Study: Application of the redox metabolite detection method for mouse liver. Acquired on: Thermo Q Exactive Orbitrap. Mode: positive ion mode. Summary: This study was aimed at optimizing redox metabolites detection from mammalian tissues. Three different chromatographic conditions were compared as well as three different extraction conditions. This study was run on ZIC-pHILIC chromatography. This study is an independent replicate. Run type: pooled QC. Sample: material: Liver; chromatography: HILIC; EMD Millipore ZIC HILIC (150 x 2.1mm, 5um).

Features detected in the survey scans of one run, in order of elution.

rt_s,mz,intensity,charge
7,111.117,2.4e4,-
8,614.483,3.0e4,-
12,388.342,3.0e4,-
12,710.628,3.0e4,-
12,274.910,2.5e4,-
13,115.964,3.5e4,-
13,153.127,2.4e4,-
15,164.136,2.8e4,-
15,490.401,2.5e4,-
16,629.553,3.2e4,-
16,81.045,2.9e4,-
18,96.044,2.8e4,-
18,164.107,2.8e4,-
18,151.012,2.7e4,-
18,273.253,2.3e4,-
18,128.143,2.2e4,-
19,244.933,3.7e4,-
19,195.138,2.8e4,-
19,378.358,2.3e4,-
22,136.076,3.1e4,-
22,229.199,3.0e4,-
22,752.514,2.9e4,-
22,116.071,2.6e4,-
22,145.122,2.4e4,-
24,91.054,2.3e4,-
24,80.049,2.2e4,-
25,314.147,3.5e4,-
25,270.279,3.3e4,-
25,337.143,3.2e4,-
25,449.294,3.2e4,-
25,452.394,3.2e4,-
25,926.815,3.1e4,-
25,444.308,3.0e4,-
28,187.133,2.3e4,-
28,376.306,2.3e4,-
30,539.164,2.8e4,-
30,193.122,2.6e4,-
30,197.117,2.3e4,-
31,135.081,2.7e4,-
31,163.112,2.3e4,-
34,402.358,2.7e4,-
34,284.295,2.3e4,-
36,183.138,2.6e4,-
37,293.174,2.5e4,-
37,710.628,2.5e4,-
39,640.586,2.8e4,-
39,847.755,2.4e4,-
39,121.101,2.3e4,-
40,490.401,3.3e4,-
40,96.044,2.6e4,-
40,99.055,2.3e4,-
42,158.986,2.3e4,-
42,261.121,2.3e4,-
43,425.364,2.8e4,-
43,136.062,2.7e4,-
43,195.138,2.7e4,-
45,872.768,3.6e4,-
45,510.311,3.6e4,-
45,230.175,2.8e4,-
45,369.351,2.5e4,-
45,769.709,2.3e4,-
45,88.112,2.1e4,-
46,131.086,3.0e4,-
46,210.170,2.7e4,-
46,150.091,2.4e4,-
46,865.802,2.2e4,-
48,179.128,3.1e4,-
49,273.253,3.0e4,-
49,624.235,2.9e4,-
49,280.175,2.6e4,-
49,136.112,2.5e4,-
49,663.453,2.5e4,-
51,344.892,2.7e4,-
51,88.022,2.2e4,-
51,376.305,2.2e4,-
52,157.122,2.9e4,-
52,166.107,2.7e4,-
52,74.099,2.2e4,-
54,811.756,2.8e4,-
54,277.237,2.7e4,-
54,378.358,2.4e4,-
57,294.264,2.8e4,-
57,147.984,2.4e4,-
58,139.018,4.2e4,-
58,164.107,2.6e4,-
60,266.914,3.9e4,-
60,686.200,3.4e4,-
60,293.196,2.8e4,-
60,580.322,2.3e4,-
61,254.994,3.0e4,-
61,293.174,2.9e4,-
61,376.060,2.9e4,-
61,224.186,2.8e4,-
61,288.253,2.7e4,-
61,372.319,2.5e4,-
61,153.127,2.4e4,-
61,340.268,2.2e4,-
61,115.964,2.1e4,-
63,139.075,3.5e4,-
63,472.339,3.2e4,-
63,626.534,2.6e4,-
64,710.628,2.8e4,-
64,238.180,2.3e4,-
64,157.086,2.2e4,-
66,195.138,3.1e4,-
66,322.910,3.1e4,-
66,213.185,3.0e4,-
66,268.104,2.9e4,-
66,159.100,2.9e4,-
67,267.172,2.9e4,-
67,417.377,2.7e4,-
69,139.018,4.0e4,-
69,292.284,2.8e4,-
69,464.144,2.8e4,-
69,170.118,2.5e4,-
70,769.709,2.3e4,-
72,337.296,3.1e4,-
72,439.382,3.1e4,-
72,752.514,2.9e4,-
72,89.071,2.5e4,-
72,212.165,2.4e4,-
72,332.279,2.1e4,-
73,154.086,2.9e4,-
73,123.080,2.9e4,-
73,188.129,2.6e4,-
73,197.117,2.5e4,-
73,174.112,2.4e4,-
73,376.305,2.3e4,-
73,229.199,2.2e4,-
75,317.149,3.1e4,-
75,183.138,2.5e4,-
75,180.102,2.5e4,-
76,220.182,3.6e4,-
76,551.218,2.3e4,-
76,135.080,2.3e4,-
78,221.074,3.3e4,-
78,835.756,3.3e4,-
78,549.413,2.5e4,-
78,252.188,2.3e4,-
78,444.308,2.3e4,-
79,220.133,3.7e4,-
79,81.045,2.5e4,-
79,187.133,2.3e4,-
79,169.145,2.2e4,-
81,372.319,4.4e4,-
81,164.136,2.6e4,-
81,142.939,2.4e4,-
81,196.126,2.3e4,-
82,362.211,3.8e4,-
82,378.357,2.9e4,-
82,270.279,2.8e4,-
82,256.175,2.4e4,-
82,371.162,2.1e4,-
84,88.112,3.2e4,-
85,139.018,4.6e4,-
85,115.964,2.8e4,-
85,304.899,2.8e4,-
85,259.190,2.5e4,-
88,493.350,4.5e4,-
88,416.045,2.8e4,-
88,118.069,2.7e4,-
88,122.096,2.4e4,-
88,166.107,2.2e4,-
88,124.076,2.2e4,-
90,184.889,2.5e4,-
90,136.062,2.4e4,-
91,193.170,2.7e4,-
91,346.310,2.5e4,-
91,213.149,2.4e4,-
91,133.101,2.2e4,-
93,279.180,3.9e4,-
93,196.091,3.0e4,-
93,91.054,2.8e4,-
93,277.180,2.7e4,-
93,376.060,2.7e4,-
94,337.143,2.7e4,-
94,439.382,2.5e4,-
96,173.119,3.3e4,-
96,220.178,2.8e4,-
96,196.126,2.5e4,-
99,139.075,3.5e4,-
99,270.315,3.3e4,-
99,490.401,2.7e4,-
101,147.984,3.7e4,-
102,336.105,3.6e4,-
105,859.531,2.3e5,-
105,860.539,2.1e5,-
105,608.524,1.7e5,-
105,601.519,1.6e5,-
105,930.425,1.5e5,-
105,909.545,1.4e5,-
105,603.535,1.1e5,-
105,835.532,1.1e5,-
105,311.258,9.4e4,-
105,858.525,8.5e4,-
105,862.555,6.9e4,-
107,638.570,1.5e5,-
107,750.538,8.8e4,-
108,852.555,1.5e5,-
108,684.554,1.2e5,-
108,85.057,1.1e5,-
108,85.058,7.9e4,-
109,87.285,2.2e5,-
109,858.597,2.0e5,-
109,684.202,2.0e5,-
109,788.520,2.0e5,-
109,87.509,2.0e5,-
109,84.945,1.9e5,-
109,90.176,1.9e5,-
109,685.201,1.9e5,-
109,860.613,1.8e5,1
109,81.393,1.6e5,-
109,758.219,1.6e5,-
109,554.175,1.3e5,-
109,89.393,1.3e5,-
109,702.212,1.3e5,-
109,92.619,1.3e5,-
109,92.283,1.1e5,-
109,201.641,1.1e5,-
109,92.284,1.0e5,-
109,92.843,8.9e4,-
109,87.622,8.7e4,-
109,752.519,8.0e4,-
109,81.505,7.7e4,-
111,792.588,2.2e5,1
111,92.620,1.8e5,-
111,84.946,1.8e5,-
111,89.394,1.7e5,-
111,223.064,1.2e5,-
111,818.604,1.2e5,-
111,82.279,1.1e5,-
111,195.641,1.0e5,-
111,85.170,8.8e4,-
111,85.394,8.4e4,-
111,90.289,7.9e4,-
112,81.394,2.2e5,-
112,338.341,2.0e5,-
112,807.650,1.7e5,-
112,92.844,1.3e5,-
112,81.506,1.1e5,-
112,724.527,1.1e5,-
112,81.618,1.0e5,-
114,189.641,1.2e5,-
114,538.163,1.1e5,-
114,824.614,1.0e5,-
114,862.627,8.9e4,-
114,786.521,8.6e4,-
115,701.559,1.7e5,-
115,718.534,1.6e5,-
115,800.614,1.5e5,-
115,84.732,1.5e5,-
115,720.587,1.2e5,-
115,744.587,1.1e5,-
115,78.174,8.6e4,-
117,317.211,1.7e5,-
117,839.633,9.3e4,-
118,369.351,1.7e5,-
118,98.984,1.5e5,-
118,92.733,1.4e5,-
118,81.618,8.9e4,-
118,84.730,8.3e4,-
120,650.438,1.9e5,-
120,570.282,1.5e5,-
120,526.313,1.5e5,-
120,759.630,1.4e5,-
120,603.292,9.8e4,-
121,548.371,1.8e5,-
121,546.283,1.6e5,-
121,252.123,9.0e4,-
121,117.102,7.2e4,-
123,456.405,1.5e5,-
123,555.292,1.2e5,-
123,358.979,1.0e5,-
123,689.557,8.8e4,-
124,452.373,2.1e5,-
124,306.206,1.2e5,-
126,219.122,1.9e5,-
126,251.121,1.9e5,-
127,543.326,1.8e5,-
127,254.075,1.7e5,-
129,482.361,1.9e5,-
129,452.277,1.9e5,-
129,478.326,1.4e5,-
130,508.340,1.9e5,-
130,372.311,1.8e5,-
130,382.295,1.8e5,-
132,731.605,2.1e5,-
132,240.195,1.8e5,-
132,83.060,1.5e5,-
132,488.358,1.4e5,-
132,442.353,1.2e5,-
133,814.687,2.2e5,-
133,481.281,1.4e5,-
133,115.095,1.2e5,-
133,91.769,1.1e5,-
133,159.138,9.5e4,-
135,116.062,2.3e5,-
135,249.115,1.9e5,-
135,129.070,1.8e5,-
135,168.039,1.6e5,-
135,282.279,1.6e5,-
135,167.007,1.3e5,-
136,141.010,2.1e5,-
136,409.183,1.6e5,-
136,788.670,1.2e5,-
138,227.078,2.0e5,-
138,180.102,2.0e5,-
138,165.028,2.0e5,-
138,388.254,2.0e5,-
138,146.118,1.9e5,-
138,462.267,1.9e5,-
138,468.308,1.6e5,-
138,240.114,1.4e5,-
138,307.201,1.3e5,-
138,627.535,9.8e4,-
139,226.071,2.3e5,-
139,208.070,2.3e5,-
139,73.065,1.3e5,-
139,153.070,1.3e5,-
141,89.060,2.1e5,-
141,413.147,1.8e5,-
141,532.385,1.4e5,-
141,297.058,1.0e5,-
141,164.074,1.0e5,-
142,267.116,1.8e5,-
142,230.066,1.8e5,-
142,610.183,1.6e5,-
142,84.620,1.5e5,-
142,794.604,1.2e5,-
142,403.305,1.1e5,-
144,230.139,2.1e5,-
144,347.221,1.4e5,-
144,361.366,1.4e5,-
144,211.180,1.3e5,-
144,156.138,9.0e4,-
144,151.112,4.7e4,-
145,787.666,2.2e5,-
145,174.112,2.0e5,-
145,746.603,7.6e4,-
145,101.060,7.0e4,-
145,588.447,6.2e4,-
145,338.341,6.0e4,-
147,208.097,1.6e5,-
147,400.152,1.6e5,-
147,839.862,1.3e5,-
147,120.081,1.1e5,-
147,418.127,1.1e5,-
147,102.128,9.4e4,-
147,448.349,8.1e4,-
147,117.102,8.0e4,-
147,294.227,7.6e4,-
148,326.378,1.4e5,-
148,418.143,1.3e5,-
148,287.233,1.1e5,-
148,265.110,9.1e4,-
148,526.431,9.0e4,-
148,302.305,5.7e4,-
150,386.136,2.0e5,-
150,369.351,1.0e5,-
150,815.633,6.3e4,-
150,241.075,5.5e4,-
151,252.123,9.1e4,-
151,149.060,6.2e4,-
151,336.311,5.2e4,-
151,856.582,4.2e4,-
153,254.058,2.1e5,-
153,295.120,1.4e5,-
153,207.039,1.0e5,-
153,228.096,8.7e4,-
153,179.044,8.3e4,-
153,142.086,5.6e4,-
153,239.127,4.7e4,-
154,274.201,1.6e5,-
154,128.107,1.4e5,-
154,219.095,1.1e5,-
154,113.107,5.5e4,-
156,212.149,7.8e4,-
156,900.800,7.5e4,-
156,808.737,5.6e4,-
156,362.211,5.1e4,-
156,811.665,5.0e4,-
157,163.087,1.2e5,-
159,221.125,1.3e5,-
159,221.022,9.8e4,-
159,199.071,7.8e4,-
159,424.363,7.3e4,-
159,256.055,6.1e4,-
159,308.279,5.8e4,-
159,229.236,5.1e4,-
159,309.227,4.4e4,-
159,272.104,4.2e4,-
162,198.053,1.2e5,-
162,221.093,1.1e5,-
162,167.081,8.8e4,-
162,209.154,8.6e4,-
162,194.175,6.2e4,-
162,717.525,5.3e4,-
162,141.091,5.0e4,-
163,298.346,1.8e5,-
163,255.065,1.4e5,-
